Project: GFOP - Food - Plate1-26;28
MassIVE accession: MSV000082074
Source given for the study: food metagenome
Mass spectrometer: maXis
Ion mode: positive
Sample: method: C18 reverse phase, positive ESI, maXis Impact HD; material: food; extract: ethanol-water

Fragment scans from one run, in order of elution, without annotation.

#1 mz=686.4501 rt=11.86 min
461.359 4
467.408 14
489.396 4
663.442 4
670.781 3
671.122 5
671.448 5
682.781 4
683.127 5
683.455 5
686.451 100

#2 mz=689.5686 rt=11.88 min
383.314 5
439.375 9
461.358 6
467.411 11
468.413 7
489.391 8
671.458 6
686.116 39
686.452 73
686.790 56
687.124 25
687.455 20
687.794 6
689.571 100

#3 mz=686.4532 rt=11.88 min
439.372 8
461.359 6
467.411 12
468.416 5
489.384 7
664.104 5
670.779 5
683.119 12
683.451 10
684.450 6
686.453 100

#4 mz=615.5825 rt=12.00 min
156.983 4
158.962 4
559.517 70
560.518 13
615.582 100

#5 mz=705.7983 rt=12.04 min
135.000 5
158.964 8
226.949 9
641.512 16
690.129 7
705.799 100

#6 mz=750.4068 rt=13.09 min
158.962 2
216.922 4
226.946 3
693.362 3
709.381 100
710.384 42
711.380 46
712.388 14
713.390 2
750.409 2

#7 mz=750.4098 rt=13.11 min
216.917 3
226.950 6
284.816 3
361.271 3
709.382 100
710.384 40
711.379 49
712.381 13
750.412 4
